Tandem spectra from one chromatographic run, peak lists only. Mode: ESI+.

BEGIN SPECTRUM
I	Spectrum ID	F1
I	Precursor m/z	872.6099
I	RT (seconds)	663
Peak m/z,rel. int. [%]
131.036,5
174.161,13
225.076,8
350.196,15
352.216,10
368.136,15
486.290,8
582.471,9
590.076,14
592.280,16
649.078,7
669.432,8
677.352,7
697.538,6
706.425,9
732.869,5
732.939,7
758.416,13
771.665,5
773.675,14
805.448,8
823.004,9
852.521,15
857.664,8
868.728,8
869.683,8
870.537,9
872.611,100
END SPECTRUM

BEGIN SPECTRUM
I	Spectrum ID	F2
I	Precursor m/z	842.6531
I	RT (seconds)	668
Peak m/z,rel. int. [%]
166.121,14
284.067,9
337.312,15
341.171,13
361.186,10
363.255,6
378.223,13
395.145,11
405.288,13
472.988,10
477.313,17
580.959,18
582.045,12
619.376,6
652.437,6
691.552,9
708.635,7
709.531,11
711.029,11
729.494,13
730.522,27
732.513,10
754.565,7
755.685,8
840.004,6
840.515,17
840.639,62
842.659,100
END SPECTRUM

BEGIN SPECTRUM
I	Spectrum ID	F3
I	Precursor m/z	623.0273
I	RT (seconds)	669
Peak m/z,rel. int. [%]
151.946,9
168.000,8
267.938,9
269.936,11
288.941,9
289.946,20
291.937,15
311.883,9
331.953,15
332.917,8
333.958,11
351.963,14
353.956,9
364.990,9
393.964,15
411.969,10
413.985,20
414.959,13
415.967,13
455.983,37
457.986,12
475.993,16
477.987,37
540.005,100
541.012,15
558.017,45
559.020,12
620.423,9
END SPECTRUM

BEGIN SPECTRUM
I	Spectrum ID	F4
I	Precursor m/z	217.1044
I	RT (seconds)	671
Peak m/z,rel. int. [%]
120.915,10
159.094,15
163.164,10
174.105,14
187.160,5
195.956,8
202.117,15
217.105,100
END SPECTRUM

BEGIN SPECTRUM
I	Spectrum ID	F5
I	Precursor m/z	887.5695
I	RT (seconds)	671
Peak m/z,rel. int. [%]
142.944,7
447.303,7
477.326,6
487.249,8
487.390,6
515.251,17
516.274,9
517.242,8
547.265,8
575.266,20
576.286,12
577.268,21
581.924,6
593.277,7
594.295,7
610.255,7
682.252,8
706.812,14
709.011,6
747.566,8
826.524,7
827.536,14
840.031,7
842.036,8
884.392,12
885.554,100
885.652,8
887.572,55
END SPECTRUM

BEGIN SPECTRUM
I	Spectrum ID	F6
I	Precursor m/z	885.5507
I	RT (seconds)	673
Peak m/z,rel. int. [%]
128.087,7
177.003,6
384.215,10
432.179,4
504.257,6
515.228,8
523.280,5
531.248,3
548.265,4
575.183,4
575.220,6
575.264,31
576.284,5
592.250,5
624.039,6
641.357,6
718.440,3
747.605,9
815.627,7
818.979,4
823.519,4
825.537,10
826.516,5
867.956,5
881.391,9
882.601,7
884.007,6
885.554,100
END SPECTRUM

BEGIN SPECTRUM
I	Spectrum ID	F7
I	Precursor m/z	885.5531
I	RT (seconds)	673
Peak m/z,rel. int. [%]
191.033,4
226.957,4
305.265,4
337.070,4
355.024,3
357.275,4
453.341,3
461.240,3
512.280,4
515.249,5
516.203,7
519.241,4
534.240,4
548.296,3
575.250,7
575.305,4
576.280,6
577.275,7
577.500,3
603.206,5
613.472,4
778.656,4
785.653,3
825.549,5
827.561,3
828.559,5
882.725,3
885.555,100
END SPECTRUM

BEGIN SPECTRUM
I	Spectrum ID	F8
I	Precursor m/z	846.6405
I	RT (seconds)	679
Peak m/z,rel. int. [%]
119.957,7
136.907,5
183.047,6
221.080,5
249.026,6
251.912,4
260.223,6
360.157,4
492.336,5
510.978,4
520.323,7
593.300,5
668.157,6
671.538,8
734.509,4
734.607,4
735.535,8
773.846,6
812.904,4
814.540,6
842.140,6
842.676,4
843.568,14
843.639,6
844.110,6
844.576,11
844.624,9
846.646,100
END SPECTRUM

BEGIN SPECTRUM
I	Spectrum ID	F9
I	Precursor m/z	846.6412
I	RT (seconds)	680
Peak m/z,rel. int. [%]
235.112,5
239.092,5
343.226,5
483.014,5
521.315,5
604.454,7
605.451,6
622.396,4
647.499,4
687.531,6
697.342,4
702.381,6
710.101,4
728.956,5
732.491,7
734.519,8
735.515,4
782.636,4
805.022,7
842.459,4
843.425,7
843.486,5
843.575,6
844.052,7
844.470,3
844.633,3
844.686,3
846.638,100
END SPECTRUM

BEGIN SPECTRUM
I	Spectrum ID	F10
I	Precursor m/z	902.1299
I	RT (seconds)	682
Peak m/z,rel. int. [%]
227.034,16
309.063,10
575.500,10
596.471,7
606.240,7
623.149,11
623.233,22
624.252,10
638.263,13
653.978,13
732.454,17
831.051,13
871.910,12
874.726,9
884.448,6
900.255,10
902.131,100
END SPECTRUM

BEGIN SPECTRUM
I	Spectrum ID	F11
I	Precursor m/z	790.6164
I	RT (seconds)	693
Peak m/z,rel. int. [%]
195.101,13
207.071,18
224.997,11
305.346,11
327.203,8
340.289,16
381.313,7
420.266,27
421.270,8
507.202,17
602.005,10
622.061,8
701.572,8
702.987,7
722.521,9
722.621,100
723.625,56
724.617,11
734.220,8
741.443,12
742.417,6
763.594,10
770.656,10
773.083,13
787.452,14
787.575,8
788.566,7
788.641,11
END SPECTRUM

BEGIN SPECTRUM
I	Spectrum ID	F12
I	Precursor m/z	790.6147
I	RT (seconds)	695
Peak m/z,rel. int. [%]
176.031,6
184.078,9
203.021,6
219.098,7
272.980,5
313.981,6
323.146,5
362.251,5
401.029,6
420.269,34
421.269,12
422.268,7
704.613,5
721.258,5
722.624,100
723.483,5
723.622,59
724.613,11
724.656,8
725.598,6
737.489,8
772.402,15
787.503,9
788.041,4
788.680,7
END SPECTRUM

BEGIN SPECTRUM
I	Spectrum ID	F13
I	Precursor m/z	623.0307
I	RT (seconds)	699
Peak m/z,rel. int. [%]
164.946,6
183.955,7
191.952,7
211.092,14
226.976,7
248.918,8
254.927,12
273.001,9
308.928,8
331.962,8
353.963,7
371.961,7
393.971,21
396.956,6
415.976,18
425.894,6
455.980,35
456.089,10
475.999,17
477.988,40
478.985,13
518.001,7
540.013,72
541.016,20
558.025,29
559.013,19
565.016,6
623.028,100
END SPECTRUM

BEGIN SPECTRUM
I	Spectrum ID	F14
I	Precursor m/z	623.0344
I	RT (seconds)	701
Peak m/z,rel. int. [%]
119.957,8
127.037,10
166.036,11
250.907,16
289.941,27
291.013,8
292.157,8
329.964,14
331.957,39
351.954,24
352.948,10
353.957,8
393.970,42
396.942,9
411.993,13
413.974,15
415.968,17
435.971,12
455.985,24
456.992,9
475.987,29
477.991,42
494.052,9
496.012,10
540.009,96
558.010,36
621.361,10
623.032,100
END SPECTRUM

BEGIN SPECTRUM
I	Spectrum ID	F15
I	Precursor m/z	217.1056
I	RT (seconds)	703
Peak m/z,rel. int. [%]
120.084,12
156.076,17
164.108,14
217.105,100
END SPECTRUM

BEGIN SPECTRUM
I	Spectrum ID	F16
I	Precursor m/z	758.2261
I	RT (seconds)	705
Peak m/z,rel. int. [%]
149.048,30
151.013,20
163.146,18
167.056,38
207.031,14
221.083,31
225.045,21
239.097,39
281.054,48
282.049,45
299.061,72
300.060,40
327.967,15
339.038,17
342.023,33
342.058,29
345.979,21
355.067,100
356.073,27
359.025,42
360.026,40
361.029,19
391.296,15
415.044,32
416.028,27
480.249,14
691.423,15
727.979,14
END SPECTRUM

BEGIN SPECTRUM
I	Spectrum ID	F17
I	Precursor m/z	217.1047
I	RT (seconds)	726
Peak m/z,rel. int. [%]
109.099,7
117.147,3
132.086,7
142.063,5
153.938,5
172.080,7
183.077,8
204.112,7
215.160,11
217.105,100
END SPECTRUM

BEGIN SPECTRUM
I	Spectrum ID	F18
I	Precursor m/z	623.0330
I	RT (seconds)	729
Peak m/z,rel. int. [%]
269.941,7
289.943,5
290.000,5
312.938,9
329.965,6
330.970,5
331.957,5
332.958,5
333.951,5
349.970,8
351.963,17
353.950,8
393.974,25
395.968,7
413.981,9
415.973,12
416.960,6
455.988,24
457.987,6
475.999,34
477.991,44
478.979,10
520.015,7
540.005,95
541.014,13
558.017,42
559.024,7
623.032,100
END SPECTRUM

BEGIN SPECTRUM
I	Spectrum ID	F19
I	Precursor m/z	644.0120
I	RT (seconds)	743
Peak m/z,rel. int. [%]
157.131,6
190.993,6
192.938,7
198.851,7
232.839,9
279.139,9
311.811,7
317.884,7
332.790,7
337.268,10
397.760,5
427.861,4
454.705,4
462.152,9
468.657,11
480.111,4
502.772,3
523.259,6
533.531,3
540.009,6
546.901,7
558.021,3
564.707,8
579.115,4
629.043,5
644.015,100
END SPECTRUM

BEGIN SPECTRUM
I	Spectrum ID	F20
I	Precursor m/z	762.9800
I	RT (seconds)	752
Peak m/z,rel. int. [%]
248.903,8
258.838,6
264.882,6
266.918,6
281.012,6
306.880,6
376.935,6
393.973,6
441.131,6
456.005,8
488.036,6
502.007,16
540.007,22
541.029,6
564.010,7
602.020,43
609.733,6
675.923,11
675.979,10
677.963,100
678.973,22
695.966,41
697.005,6
705.972,9
721.949,73
722.967,10
739.961,22
740.939,6
END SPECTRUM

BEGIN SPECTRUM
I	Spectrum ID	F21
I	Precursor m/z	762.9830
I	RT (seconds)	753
Peak m/z,rel. int. [%]
218.869,7
230.886,14
331.955,6
360.850,6
477.973,6
502.014,7
516.908,6
522.010,6
534.700,6
540.000,20
564.026,5
582.028,6
602.025,29
603.017,7
603.903,6
622.029,8
635.969,8
637.962,7
675.953,5
675.984,7
677.967,100
678.970,16
695.971,33
696.992,9
719.948,6
721.956,77
722.954,22
739.962,42
END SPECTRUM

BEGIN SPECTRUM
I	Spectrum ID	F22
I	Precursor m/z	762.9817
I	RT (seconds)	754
Peak m/z,rel. int. [%]
143.063,6
214.920,10
230.898,7
284.919,5
300.798,5
398.986,5
455.994,7
487.895,5
520.014,6
540.009,25
563.888,6
602.017,34
607.966,5
673.961,5
675.974,11
677.004,6
677.964,100
678.974,21
679.977,7
693.958,8
695.972,52
696.985,14
705.973,7
720.961,5
721.950,54
722.954,17
734.973,5
739.958,27
END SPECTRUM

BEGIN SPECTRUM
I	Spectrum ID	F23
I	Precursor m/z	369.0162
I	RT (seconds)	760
Peak m/z,rel. int. [%]
105.034,45
120.981,64
130.050,43
166.986,44
173.024,47
201.959,50
222.899,52
223.921,47
227.990,38
230.892,37
246.904,41
279.976,36
284.296,48
288.973,72
289.975,42
290.978,100
297.684,47
299.056,40
END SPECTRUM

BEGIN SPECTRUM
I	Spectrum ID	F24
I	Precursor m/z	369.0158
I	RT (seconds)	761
Peak m/z,rel. int. [%]
137.972,47
210.881,44
212.884,72
236.834,50
245.900,54
248.978,44
279.979,63
280.992,67
284.295,100
285.307,44
298.983,65
303.016,40
311.981,81
320.001,69
355.945,40
END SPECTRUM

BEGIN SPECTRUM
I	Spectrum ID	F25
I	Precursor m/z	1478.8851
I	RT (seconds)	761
Peak m/z,rel. int. [%]
129.029,18
208.886,10
246.862,11
248.905,12
285.890,10
289.926,12
395.001,17
487.511,24
522.121,11
644.036,10
706.007,13
719.988,12
721.950,100
722.898,10
722.962,20
723.966,15
737.919,12
739.978,85
740.959,23
781.998,12
851.880,15
855.891,14
857.866,18
859.874,18
867.903,10
875.868,32
1048.095,13
1382.155,14
END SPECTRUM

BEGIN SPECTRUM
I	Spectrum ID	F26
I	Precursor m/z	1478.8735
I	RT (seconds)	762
Peak m/z,rel. int. [%]
260.877,14
264.865,12
348.926,13
467.401,16
511.104,11
513.235,14
525.036,11
622.023,29
719.941,11
721.729,14
721.956,100
722.951,17
723.988,13
730.781,12
737.977,18
739.976,40
741.960,15
851.934,17
857.870,27
857.976,11
859.823,10
875.868,24
876.873,14
877.857,14
877.908,16
1050.845,11
1202.492,11
1334.718,15
END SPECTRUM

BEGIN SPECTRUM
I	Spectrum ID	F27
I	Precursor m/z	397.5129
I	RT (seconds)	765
Peak m/z,rel. int. [%]
113.963,8
115.958,100
133.969,19
157.967,7
159.983,5
227.937,9
228.888,5
269.932,5
277.967,6
298.977,14
306.989,10
307.976,8
308.980,7
309.942,4
312.281,5
316.994,8
317.980,6
318.975,10
326.988,8
328.973,5
331.956,5
333.949,10
337.983,7
353.963,5
355.947,6
373.965,5
375.968,8
395.015,4
END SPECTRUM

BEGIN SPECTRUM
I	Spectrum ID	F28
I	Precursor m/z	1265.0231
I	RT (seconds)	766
Peak m/z,rel. int. [%]
222.899,5
230.882,5
232.890,5
232.928,6
280.895,5
304.902,7
382.863,5
400.232,7
490.203,6
506.777,5
560.744,6
622.046,12
624.032,5
642.657,11
643.919,5
644.015,100
644.118,8
645.015,18
706.021,6
709.836,5
721.942,5
797.886,7
805.861,9
851.917,9
873.631,5
927.453,6
1137.282,5
1227.077,5
END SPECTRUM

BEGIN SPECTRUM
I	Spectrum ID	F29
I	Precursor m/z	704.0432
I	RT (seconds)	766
Peak m/z,rel. int. [%]
214.918,16
220.933,10
248.896,8
256.871,14
303.862,10
330.964,7
357.991,5
413.961,12
437.915,7
477.782,10
503.125,7
514.849,10
556.930,15
566.612,6
566.678,10
583.002,6
584.011,10
584.668,6
589.762,8
602.019,21
606.342,8
622.098,7
644.007,100
644.996,20
646.018,11
651.026,13
694.625,10
700.894,12
END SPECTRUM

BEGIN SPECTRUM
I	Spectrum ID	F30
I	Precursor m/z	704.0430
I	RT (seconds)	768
Peak m/z,rel. int. [%]
279.034,19
318.792,15
340.315,13
446.820,11
461.858,14
475.995,10
540.002,9
546.628,8
568.906,17
569.730,14
582.034,8
591.051,11
602.004,31
602.840,11
605.306,6
620.974,11
622.040,11
622.076,11
623.028,14
644.008,100
644.908,12
645.036,10
645.964,11
659.969,13
669.693,13
679.981,10
685.965,13
686.002,8
END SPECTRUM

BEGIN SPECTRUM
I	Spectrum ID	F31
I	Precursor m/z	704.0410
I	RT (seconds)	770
Peak m/z,rel. int. [%]
368.777,9
382.680,13
386.789,12
396.878,9
406.697,15
421.221,9
425.956,14
438.328,18
478.002,11
496.658,9
518.682,9
534.888,9
554.649,9
562.001,12
582.005,16
602.013,34
603.004,10
617.980,13
620.633,11
621.007,9
622.032,53
644.008,100
645.018,24
646.020,9
656.202,10
681.983,12
685.990,26
697.982,25
END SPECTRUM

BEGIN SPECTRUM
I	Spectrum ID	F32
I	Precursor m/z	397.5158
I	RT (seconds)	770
Peak m/z,rel. int. [%]
113.964,19
115.960,100
125.995,10
131.978,16
133.969,62
151.981,11
191.954,7
192.877,9
229.924,9
264.871,7
266.907,8
274.934,7
275.961,10
277.971,29
290.993,7
296.977,8
298.970,25
307.971,14
308.980,12
313.940,8
318.979,20
327.984,11
332.933,11
336.991,13
353.952,8
366.998,9
393.979,9
395.967,11
END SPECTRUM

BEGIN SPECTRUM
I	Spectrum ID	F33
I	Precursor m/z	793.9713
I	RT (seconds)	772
Peak m/z,rel. int. [%]
144.983,9
237.003,6
266.908,7
334.813,6
336.878,8
383.066,7
431.963,8
455.986,10
477.973,9
520.008,14
540.008,42
582.015,9
602.020,33
622.023,8
622.065,9
671.931,15
691.923,18
693.919,10
709.923,29
710.921,11
711.916,100
712.919,19
713.917,62
715.915,12
729.924,59
730.924,31
731.927,25
732.852,7
END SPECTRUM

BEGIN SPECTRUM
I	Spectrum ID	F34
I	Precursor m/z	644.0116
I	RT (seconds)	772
Peak m/z,rel. int. [%]
186.972,14
216.910,18
229.939,24
241.005,17
282.901,17
316.889,13
325.813,17
389.910,14
399.946,13
428.665,13
455.984,18
475.134,15
515.960,13
518.013,27
519.987,15
538.007,16
540.024,14
541.011,16
541.718,22
542.011,14
562.001,24
582.016,19
602.022,100
603.024,35
617.992,18
638.986,18
640.043,13
641.527,22
END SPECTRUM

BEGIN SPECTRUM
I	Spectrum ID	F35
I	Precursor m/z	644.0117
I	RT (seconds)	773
Peak m/z,rel. int. [%]
230.891,9
253.899,9
292.881,6
318.850,7
335.835,8
350.959,8
351.951,6
412.985,6
428.683,4
442.961,5
447.013,7
458.856,10
478.003,8
519.019,9
519.996,6
522.001,7
539.991,5
582.003,15
601.948,8
602.018,30
602.996,9
603.056,5
604.014,8
619.958,6
637.996,6
639.978,8
640.955,5
644.004,100
END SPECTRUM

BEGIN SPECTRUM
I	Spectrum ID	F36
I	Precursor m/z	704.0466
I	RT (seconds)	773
Peak m/z,rel. int. [%]
216.904,10
297.105,9
334.793,11
339.004,16
384.039,14
389.143,11
448.703,14
482.272,14
503.028,7
508.810,8
518.006,5
522.750,7
533.994,8
537.088,9
540.010,8
542.624,8
599.949,7
602.017,33
611.794,10
622.026,19
623.020,6
644.013,100
644.954,9
645.019,13
677.947,6
680.002,12
685.941,9
695.948,8
END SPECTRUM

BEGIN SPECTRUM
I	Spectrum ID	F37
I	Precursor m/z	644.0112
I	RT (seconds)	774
Peak m/z,rel. int. [%]
217.937,14
262.015,10
267.937,10
289.940,10
290.001,11
292.923,10
307.966,17
312.937,13
314.944,9
351.952,9
357.171,14
435.808,13
439.850,10
448.651,12
455.958,10
459.980,10
485.115,11
518.013,12
519.978,12
533.746,20
570.106,12
583.057,10
601.881,9
602.025,67
603.032,25
603.954,9
618.960,11
644.010,100
END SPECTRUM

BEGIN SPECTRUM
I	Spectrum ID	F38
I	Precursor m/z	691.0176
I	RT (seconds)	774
Peak m/z,rel. int. [%]
290.926,6
331.955,7
353.964,8
455.985,14
457.994,6
477.994,11
518.011,8
520.011,21
540.007,100
541.011,13
562.019,6
582.016,10
602.027,89
603.032,15
622.022,13
635.922,6
638.989,12
649.000,14
649.497,8
649.931,6
649.994,6
650.509,10
650.982,13
655.941,11
673.949,11
674.952,6
675.954,19
679.958,8
END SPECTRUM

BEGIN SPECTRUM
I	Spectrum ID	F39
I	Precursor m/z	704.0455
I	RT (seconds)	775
Peak m/z,rel. int. [%]
261.892,11
276.912,10
365.793,5
377.899,9
480.882,8
521.151,9
567.052,13
582.019,6
599.738,9
621.995,8
622.030,12
644.011,100
644.198,6
645.028,22
654.535,4
END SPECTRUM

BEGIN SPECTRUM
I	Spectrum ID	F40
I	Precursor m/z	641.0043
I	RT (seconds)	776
Peak m/z,rel. int. [%]
186.922,9
240.908,8
246.856,6
289.814,8
319.022,7
357.862,7
393.976,5
402.853,11
460.977,8
476.745,4
485.146,4
518.015,7
523.638,5
528.242,4
540.033,8
543.701,6
544.219,5
562.022,6
566.900,8
578.972,9
597.848,12
602.026,100
603.022,23
617.954,8
641.010,32
END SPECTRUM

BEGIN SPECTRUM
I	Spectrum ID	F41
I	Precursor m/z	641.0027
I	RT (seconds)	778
Peak m/z,rel. int. [%]
286.934,19
329.841,15
415.136,25
449.231,20
488.844,35
498.012,12
503.699,14
518.004,32
523.758,8
538.024,21
538.104,21
554.861,14
563.610,16
582.020,37
602.013,100
603.034,63
604.021,17
622.024,20
640.997,37
END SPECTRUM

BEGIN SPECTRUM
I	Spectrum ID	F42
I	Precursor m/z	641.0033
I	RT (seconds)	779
Peak m/z,rel. int. [%]
259.299,14
277.051,17
292.976,20
335.794,17
373.975,11
406.761,13
414.968,10
455.977,11
458.703,15
477.992,10
503.406,9
509.345,22
519.993,15
538.021,17
540.003,11
541.004,9
554.006,13
582.005,11
583.010,9
602.024,100
602.285,9
617.978,9
620.684,9
622.032,31
622.833,13
623.047,11
627.496,9
641.005,26
END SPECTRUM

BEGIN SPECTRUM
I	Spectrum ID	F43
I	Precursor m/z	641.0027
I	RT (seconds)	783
Peak m/z,rel. int. [%]
214.921,16
266.933,10
301.677,5
403.982,13
455.986,10
519.009,11
538.009,12
543.723,16
551.707,9
582.009,6
601.963,9
602.019,100
603.040,10
622.026,23
623.022,9
637.957,7
641.011,20
END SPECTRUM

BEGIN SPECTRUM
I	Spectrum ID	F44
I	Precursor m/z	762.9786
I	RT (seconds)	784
Peak m/z,rel. int. [%]
145.953,6
222.878,7
236.854,6
329.867,6
419.997,7
456.982,6
518.000,6
524.017,6
540.008,11
564.998,7
571.669,6
576.801,6
582.009,9
602.024,62
622.034,10
623.042,13
649.931,6
677.960,100
678.980,23
695.975,41
696.988,5
719.953,13
721.953,67
722.956,20
728.967,6
739.982,20
740.976,9
761.181,6
END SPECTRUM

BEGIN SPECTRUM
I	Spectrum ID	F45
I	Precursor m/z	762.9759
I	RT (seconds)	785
Peak m/z,rel. int. [%]
331.944,9
370.010,8
393.959,14
455.984,11
456.137,8
472.968,12
476.003,9
478.971,16
519.993,14
539.994,24
540.994,8
547.874,8
559.283,9
585.053,10
602.022,34
604.015,8
622.031,26
652.399,8
675.971,25
676.976,13
677.955,100
678.967,10
695.971,58
721.943,85
722.946,13
723.941,9
739.963,28
741.932,9
END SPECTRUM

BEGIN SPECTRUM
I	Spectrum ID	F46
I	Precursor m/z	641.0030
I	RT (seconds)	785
Peak m/z,rel. int. [%]
227.997,15
263.176,7
298.016,12
301.874,5
305.879,10
317.810,7
318.353,9
318.745,8
350.811,8
391.980,11
465.817,5
471.878,9
483.814,12
499.070,14
499.680,7
518.002,7
540.005,7
541.033,13
545.732,9
548.988,11
570.629,8
582.043,15
601.967,9
602.022,100
603.035,21
638.957,6
639.092,12
641.011,59
END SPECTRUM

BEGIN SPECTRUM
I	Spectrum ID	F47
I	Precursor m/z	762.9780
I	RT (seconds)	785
Peak m/z,rel. int. [%]
144.099,6
333.952,6
373.963,10
400.041,6
440.973,7
443.892,15
483.004,8
499.997,9
520.963,7
540.017,6
543.907,7
602.016,20
602.060,10
615.964,7
622.036,9
637.918,8
677.965,100
678.965,15
695.981,20
697.972,10
701.954,6
721.956,64
722.959,17
737.964,8
738.982,8
739.916,8
739.958,19
740.006,9
END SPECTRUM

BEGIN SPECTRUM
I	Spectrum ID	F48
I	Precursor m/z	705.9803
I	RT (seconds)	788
Peak m/z,rel. int. [%]
248.919,15
368.098,12
400.891,8
450.937,12
454.004,11
496.775,9
511.085,11
518.011,8
551.779,11
577.111,11
582.025,11
593.988,10
601.914,14
601.969,6
602.031,32
612.608,9
622.038,18
644.016,100
645.014,26
645.957,10
645.997,12
647.019,6
656.955,9
665.973,8
671.981,15
685.964,9
695.955,11
705.977,45
END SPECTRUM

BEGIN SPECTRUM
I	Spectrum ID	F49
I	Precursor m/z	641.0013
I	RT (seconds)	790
Peak m/z,rel. int. [%]
278.943,13
317.997,16
319.990,23
332.827,12
336.938,11
444.844,11
455.223,17
518.009,9
519.983,15
522.004,10
537.040,12
540.001,32
561.917,9
582.012,21
602.020,100
602.170,6
603.028,34
617.981,18
621.442,9
622.030,16
623.023,12
623.216,12
640.996,18
END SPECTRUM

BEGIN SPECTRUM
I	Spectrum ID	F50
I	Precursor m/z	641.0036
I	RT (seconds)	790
Peak m/z,rel. int. [%]
204.893,12
248.983,9
270.975,22
331.212,15
331.958,11
333.005,10
393.970,9
414.956,10
454.034,6
456.959,15
456.996,22
477.957,5
518.111,13
520.034,13
561.992,6
582.015,22
601.893,9
602.026,100
602.095,8
603.009,29
622.028,10
639.023,21
641.001,48
END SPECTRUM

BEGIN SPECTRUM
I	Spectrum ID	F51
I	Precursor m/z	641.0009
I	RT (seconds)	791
Peak m/z,rel. int. [%]
158.033,4
265.880,9
311.946,10
322.970,10
324.223,11
373.968,10
441.770,8
479.848,8
496.987,12
499.995,6
525.439,10
526.594,10
538.107,12
540.002,13
541.995,14
583.002,6
586.030,11
602.025,100
602.075,8
603.018,17
603.048,20
604.024,4
619.887,6
619.972,12
623.016,8
631.515,11
637.989,7
641.002,18
END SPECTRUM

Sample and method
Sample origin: Trachymyrmex septentrionalis fungus garden (with Leucoagaricus fungus)
Acquired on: maXis
Sample: method: UPLC C18 reversed phase, maXis Q-TOF, ESI positive; setting: New York (colony collection site); health: healthy; material: fungus garden; extract: dichloromethane-methanol 2:1; latitude and longitude as deposited: 40.89 N, 72.82 W
Study: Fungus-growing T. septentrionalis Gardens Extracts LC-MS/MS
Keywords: Trachymyrmex septentrionalis
Accession: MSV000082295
